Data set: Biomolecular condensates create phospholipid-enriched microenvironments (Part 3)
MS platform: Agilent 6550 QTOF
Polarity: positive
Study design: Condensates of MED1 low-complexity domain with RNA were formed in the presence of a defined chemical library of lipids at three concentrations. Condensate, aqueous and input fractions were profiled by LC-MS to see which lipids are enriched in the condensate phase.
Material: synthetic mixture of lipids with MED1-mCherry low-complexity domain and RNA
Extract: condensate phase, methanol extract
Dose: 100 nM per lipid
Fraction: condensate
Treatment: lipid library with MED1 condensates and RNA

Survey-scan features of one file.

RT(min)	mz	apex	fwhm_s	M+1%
9.46	174.076	1.2e5	27	-
9.46	261.108	1.0e5	24	-
9.46	201.087	8.6e4	24	-
9.51	203.103	1.9e5	26	-
9.57	263.088	3.9e5	14	11
9.61	249.109	9.0e5	13	11
9.62	205.082	8.1e4	18	-
9.67	315.080	1.3e5	7	-
9.69	293.100	9.6e5	8	12
9.69	360.363	1.5e5	11	29
9.70	127.050	2.0e5	10	-
9.70	342.337	5.5e4	10	-
9.70	306.130	4.3e4	31	-
9.72	134.060	1.4e5	10	-
9.72	163.086	7.7e4	9	-
9.72	203.067	6.7e4	8	-
9.72	107.049	5.3e4	9	-
9.77	332.332	7.7e4	10	27
9.82	292.115	9.8e6	11	-
9.82	293.115	1.2e6	9	15
9.82	314.097	5.3e5	15	-
9.82	188.103	7.2e4	12	-
9.82	350.167	4.3e4	10	-
9.85	234.109	5.5e4	15	-
9.87	217.082	5.4e5	11	10
9.87	189.087	7.7e4	12	-
9.87	315.098	7.1e4	12	17
9.89	395.400	5.0e4	11	28
9.90	636.143	6.0e4	7	-
9.92	266.212	6.5e4	29	21
9.92	345.037	4.9e4	9	-
9.98	309.094	1.4e5	7	-
9.98	316.321	9.0e4	10	21
9.98	124.086	4.6e4	40	-
10.00	219.174	1.1e5	12	21
10.04	169.097	5.2e4	11	-
10.04	230.247	4.5e4	11	-
10.05	351.228	2.1e5	41	23
10.05	59.059	2.1e5	40	-
10.07	383.254	9.6e4	26	26
10.07	369.241	8.3e4	26	25
10.07	368.255	7.3e4	36	-
10.08	288.290	2.8e5	9	18
10.08	365.167	1.4e5	56	17
10.13	279.208	1.1e6	12	16
10.15	155.082	1.8e6	9	8
10.15	274.274	1.3e5	10	20
10.20	139.087	9.8e4	9	-
10.22	185.092	5.2e4	10	-
10.25	295.203	1.2e5	12	18
10.30	284.331	6.1e4	11	-
10.32	607.159	3.7e5	8	35
10.33	899.248	4.4e4	9	43
10.35	293.168	9.5e5	14	-
10.40	277.192	3.9e6	13	16
10.40	125.071	5.9e5	10	7
10.41	130.159	8.7e5	9	10
10.41	234.109	5.5e4	11	-
10.43	199.119	2.7e5	10	10
10.43	275.175	5.1e4	13	-
10.45	335.233	1.7e5	26	21
10.45	257.172	7.3e4	8	-
10.48	118.086	9.1e4	12	-
10.48	138.091	5.9e4	8	-
10.53	235.180	1.1e5	9	-
10.56	299.106	1.1e5	8	-
10.56	173.092	4.5e4	32	-
10.58	331.045	1.0e5	15	-
10.60	210.134	6.6e5	5	10
10.60	210.186	1.2e5	9	-
10.61	122.082	4.7e5	7	-
10.61	623.136	3.7e5	14	21
10.61	338.292	1.5e5	9	18
10.61	268.238	7.1e4	10	-
10.65	122.096	5.4e5	7	8
10.65	915.227	2.1e5	14	31
10.65	192.160	1.5e5	5	-
10.68	351.152	8.4e5	10	21
10.70	315.081	8.5e5	8	11
10.73	202.181	4.5e5	7	12
10.81	247.093	6.8e4	35	-
10.85	132.066	1.2e5	17	-
10.86	293.101	2.3e7	32	19
10.86	160.061	3.5e5	18	-
10.96	235.093	3.4e6	6	9
10.96	331.045	1.1e5	7	-
10.98	237.109	8.6e4	5	-
10.99	351.152	3.4e5	140	16
11.08	276.217	7.8e4	12	-
11.09	187.072	1.4e6	10	8
11.13	249.108	1.6e5	10	12
11.16	570.360	7.2e4	16	59
11.18	118.086	3.0e5	36	6
11.24	368.255	7.5e4	144	-
11.26	177.087	1.7e5	10	-
11.26	178.107	5.2e4	9	-
11.39	592.373	9.2e4	15	59
11.59	614.387	8.4e4	17	67
11.77	191.103	1.3e5	10	-
11.79	352.232	5.2e4	179	-
11.82	277.190	1.2e5	69	19
11.85	636.400	8.1e4	17	67
12.04	148.097	1.7e5	10	9
12.04	658.413	6.7e4	17	65
12.07	177.088	1.1e6	9	7
12.07	189.087	1.4e5	185	9
12.07	173.092	4.4e4	149	-
12.09	59.060	3.1e5	177	-
12.09	365.167	2.6e5	149	17
12.10	351.228	2.4e5	179	-
12.12	335.233	4.8e4	179	23
12.20	201.135	1.5e5	12	10
12.20	205.119	8.2e4	10	-
12.25	680.426	6.0e4	17	61
12.42	283.211	7.9e4	10	17
12.42	184.134	7.6e4	11	-
12.45	702.439	4.3e4	19	69
12.62	129.066	5.8e5	19	6
12.78	157.108	4.4e4	13	-
12.83	383.254	1.3e5	179	24
12.85	171.125	5.9e4	13	-
12.86	369.240	1.7e5	176	22
13.11	224.128	2.8e5	29	-
13.29	194.118	7.2e4	17	-
13.34	329.096	1.5e5	166	-
13.76	385.091	4.9e4	81	-
14.10	85.076	9.8e4	25	-
14.10	112.087	5.8e4	26	-
14.12	451.293	3.3e5	27	24
14.12	531.201	2.5e5	19	18
14.12	433.282	1.9e5	29	29
14.12	465.308	1.6e5	30	-
14.12	450.308	5.3e4	25	-
14.14	141.114	4.7e6	24	7
14.14	417.286	1.1e5	30	29
14.14	365.255	5.1e4	29	22
14.19	466.311	4.9e4	29	22
14.60	321.130	1.2e6	333	-
14.88	322.133	1.6e5	332	-
15.08	187.071	4.9e4	113	-
15.20	385.091	6.2e4	127	-
15.56	292.114	1.1e5	343	-
15.84	309.119	3.2e5	138	-
15.84	235.093	1.3e5	137	-
15.86	118.122	1.1e5	21	-
15.92	307.115	1.5e7	142	13
16.01	237.112	1.9e5	277	15
16.01	174.076	7.2e4	143	-
16.77	351.152	9.6e4	42	-
16.87	315.081	3.3e6	43	10
16.97	329.097	5.4e6	44	11
16.97	365.167	1.6e5	40	-
17.00	314.096	9.2e4	43	-
17.08	344.115	7.9e4	46	-
17.15	343.112	5.8e5	46	-
17.23	369.239	3.1e5	55	21
17.43	346.010	1.3e5	40	14
17.55	367.991	5.9e4	45	15
18.06	104.992	3.8e5	76	-
18.06	268.999	2.1e5	55	-
18.07	186.996	2.9e5	66	5
18.07	337.062	1.9e5	126	-
18.09	64.015	9.7e4	112	-
18.17	359.044	1.0e5	100	-
18.17	381.026	4.8e4	81	-
18.37	315.157	9.6e4	109	-
18.41	299.162	8.5e4	121	-
18.45	351.078	7.7e4	121	-
18.47	247.131	1.2e5	122	-
18.54	348.187	5.1e4	123	-
18.59	347.183	2.6e5	126	-
18.72	106.086	4.9e4	31	-
18.79	333.168	2.6e5	71	18
18.97	367.094	7.2e4	268	-
19.17	344.115	9.7e4	85	-
19.21	343.112	6.8e5	90	-
19.38	331.101	1.3e5	102	-
19.45	329.097	6.3e6	100	11
19.46	314.096	1.1e5	95	-
19.75	317.085	7.5e4	115	10
19.81	315.081	3.7e6	115	10
20.74	293.099	2.6e6	190	11
21.58	351.151	2.5e5	157	-
21.66	365.166	5.4e5	306	-
21.81	160.059	5.0e4	313	-
21.83	366.169	8.6e4	262	-
22.94	369.238	9.3e5	334	21
23.04	318.938	4.4e4	168	-
23.07	219.137	6.1e4	264	-
23.15	295.204	5.4e4	310	-
23.25	313.982	9.4e4	167	-
23.25	312.189	6.4e4	264	-
23.47	292.113	1.1e5	289	-
23.47	174.075	5.7e4	292	-
23.65	321.129	1.3e6	340	-
23.66	308.117	1.4e6	304	17
23.75	307.114	1.2e7	311	-
23.76	170.127	1.0e5	222	-
23.81	322.132	1.7e5	345	-
24.18	235.091	1.3e5	123	-
24.81	161.094	1.3e5	116	-
24.81	222.119	5.4e4	306	-
24.81	209.189	4.7e4	214	-
24.82	225.148	4.6e5	377	-
24.82	251.236	1.7e5	287	-
24.82	235.168	1.4e5	162	-
24.82	237.220	1.0e5	216	19
24.94	235.091	1.2e5	43	-
24.94	351.150	7.3e4	102	-
25.19	235.093	1.0e5	9	10
25.22	59.060	8.3e5	9	-
25.22	311.187	3.4e5	9	-
25.22	223.206	1.6e5	9	-
25.22	310.203	1.3e5	9	-
25.22	278.185	5.5e4	9	-
25.22	310.235	4.5e4	9	-
25.22	302.197	4.4e4	9	-
25.24	315.081	8.0e5	9	-
25.24	293.176	5.4e5	9	-
25.24	225.149	5.0e5	9	-
25.24	294.207	3.1e5	9	-
25.24	251.238	1.9e5	9	-
25.24	237.222	1.2e5	9	20
25.24	309.206	9.6e4	9	-
25.24	118.086	6.9e4	9	-
25.24	295.205	6.8e4	9	-
25.25	315.079	8.0e5	81	-
25.27	235.170	1.5e5	9	-
25.27	161.097	1.4e5	9	-
25.27	312.190	6.5e4	9	17
25.34	316.081	9.2e4	81	22
25.48	226.150	7.8e4	59	-
25.52	247.128	4.5e4	45	15
25.55	225.147	5.1e5	60	-
25.57	299.160	5.4e4	44	22
25.85	283.200	3.1e5	61	-
25.91	284.203	5.2e4	62	-
25.93	59.059	1.2e6	300	2
25.93	383.254	6.0e5	324	22
25.93	351.227	5.9e5	58	22
25.93	335.232	4.1e5	30	21
25.95	343.222	4.6e4	22	24
25.96	170.128	1.2e6	8	9
25.96	265.177	2.1e5	6	15
25.96	315.134	1.1e5	18	17
25.96	156.112	7.2e4	6	10
25.96	111.091	6.5e4	6	9
25.96	349.139	6.5e4	23	20
25.96	369.009	4.3e4	6	13
25.98	155.128	4.9e5	4	-
25.98	102.126	3.5e5	4	-
25.98	104.106	1.2e5	4	-
25.98	363.155	8.3e4	18	21
25.98	331.130	6.7e4	16	19
25.98	115.122	6.4e4	4	-
25.98	185.140	6.0e4	4	-
26.00	370.256	2.2e5	6	28
26.00	331.052	2.1e5	22	12
26.00	322.236	2.1e5	7	23
26.00	338.230	2.0e5	7	21
26.00	46.063	1.7e5	5	-
26.00	270.205	1.4e5	6	18
26.00	74.094	5.9e4	4	-
26.00	86.094	5.2e4	5	-
26.01	345.066	4.9e5	14	13
26.01	365.165	2.1e5	5	16
26.01	359.084	6.9e4	17	13
26.03	356.242	8.4e4	8	25
26.06	165.090	5.4e4	19	14
26.06	115.039	4.4e4	8	-
26.10	310.231	1.1e5	23	-
26.10	278.178	1.1e5	21	-
26.13	223.200	3.9e5	21	-
26.13	219.133	1.5e5	21	-
26.13	302.191	1.1e5	23	-
26.13	291.190	5.8e4	21	24
26.15	252.235	7.0e4	21	-
26.15	238.138	6.1e4	21	-
26.15	165.049	5.0e4	21	-
26.18	293.170	1.2e6	23	20
26.18	294.201	5.7e5	23	-
26.18	235.164	4.1e5	21	17
26.18	237.216	2.5e5	21	17
26.18	224.203	6.9e4	21	-
26.18	263.231	4.6e4	24	23
26.18	255.118	4.5e4	22	14
26.20	329.091	1.1e6	22	12
26.20	277.175	5.6e5	21	-
26.20	251.232	3.8e5	21	-
26.20	309.201	2.0e5	23	-
26.20	343.106	1.6e5	22	-
26.20	295.197	1.2e5	21	-
26.20	279.154	7.5e4	18	-
26.20	209.148	5.1e4	21	-
26.21	221.112	8.1e5	21	15
26.21	310.198	2.4e5	23	-
26.21	197.148	7.7e4	21	-
26.25	294.208	5.4e5	6	-
26.25	59.060	3.5e5	6	-
26.25	369.240	1.8e5	6	-
26.25	383.255	1.7e5	6	23
26.25	302.198	1.0e5	6	-
26.25	335.234	1.0e5	6	-
26.25	283.203	9.7e4	6	20
26.25	197.155	7.9e4	6	-
26.25	370.256	6.3e4	6	-
26.25	263.237	4.7e4	6	23
26.25	115.040	4.7e4	6	-
26.26	315.075	2.5e5	21	-
26.26	249.103	8.5e4	21	13
26.26	257.170	5.9e4	21	-
26.28	235.171	4.1e5	6	17
26.28	251.238	3.9e5	6	18
26.28	219.139	1.5e5	6	17
26.28	330.100	1.4e5	6	21
26.28	209.191	1.3e5	6	-
26.28	295.204	1.2e5	6	-
26.28	149.024	8.3e4	6	9
26.28	169.087	8.0e4	6	-
26.28	118.087	6.6e4	6	-
26.28	165.056	4.8e4	6	-
26.28	255.124	4.8e4	6	-
26.30	149.054	4.5e4	21	-
26.31	321.131	1.1e6	6	-
26.31	221.119	8.1e5	6	-
26.31	277.182	5.6e5	6	-
26.31	237.114	4.7e5	6	15
26.31	223.207	3.8e5	6	19
26.31	310.237	1.1e5	6	-
26.31	209.118	1.0e5	6	15
26.31	253.145	6.8e4	6	-
26.31	257.176	5.8e4	6	-
26.34	115.034	4.6e4	21	-
26.36	293.094	1.6e6	23	-
26.36	321.125	1.1e6	22	13
26.36	209.185	1.3e5	22	-
26.36	149.018	8.8e4	21	-
26.36	238.111	7.4e4	22	-
26.36	253.138	7.0e4	21	-
26.36	239.158	7.0e4	18	18
26.36	292.109	6.3e4	21	-
26.44	221.119	8.1e5	56	-
26.44	235.171	4.2e5	56	-
26.44	310.204	2.4e5	56	-
26.44	309.207	2.0e5	56	-
26.46	329.098	1.1e6	56	12
26.46	251.239	3.8e5	56	19
26.46	219.139	1.6e5	56	-
26.46	295.203	1.2e5	12	-
26.46	249.109	9.1e4	56	-
26.46	165.092	5.8e4	56	-
26.48	277.182	5.6e5	56	20
26.51	329.092	1.1e6	13	-
26.51	251.232	3.7e5	13	-
26.51	226.147	1.9e5	13	-
26.51	302.191	1.1e5	13	-
26.53	223.207	3.9e5	56	-
26.53	161.097	2.6e5	56	-
26.53	203.108	2.3e5	56	-
26.53	343.112	1.5e5	56	-
26.53	310.237	1.2e5	56	-
26.53	279.161	7.8e4	56	-
26.53	236.174	7.0e4	56	-
26.53	265.181	6.2e4	56	-
26.53	238.144	6.1e4	56	-
26.53	238.226	4.6e4	56	-
26.54	263.237	4.7e4	56	-
26.54	279.193	4.4e4	56	-
26.58	169.087	8.0e4	56	-
26.61	235.164	4.0e5	13	-
26.61	315.075	2.6e5	13	-
26.61	209.185	1.3e5	13	18
26.61	224.203	6.8e4	13	-
26.61	253.138	6.7e4	13	-
26.61	255.118	4.9e4	13	-
26.61	165.050	4.7e4	13	-
26.64	321.125	1.2e6	13	13
26.64	325.197	9.3e5	13	-
26.64	277.175	5.5e5	13	-
26.64	161.091	2.4e5	13	13
26.64	237.216	2.3e5	13	-
26.64	309.201	1.9e5	13	-
26.64	235.088	1.6e5	13	-
26.64	309.114	1.5e5	13	-
26.64	209.112	1.1e5	13	-
26.64	249.103	8.6e4	13	13
26.64	169.081	8.1e4	13	-
26.64	197.148	7.9e4	13	-
26.64	252.235	7.0e4	13	-
26.64	292.109	6.1e4	13	-
26.64	209.148	5.0e4	13	-
26.64	115.034	4.8e4	13	-
26.64	263.231	4.5e4	13	-
26.66	224.210	6.7e4	56	-
26.66	269.140	5.5e4	56	-
26.68	118.087	6.6e4	56	-
26.68	149.061	4.7e4	56	-
26.69	225.144	1.3e6	13	-
26.69	294.201	5.3e5	13	23
26.69	294.174	2.5e5	13	-
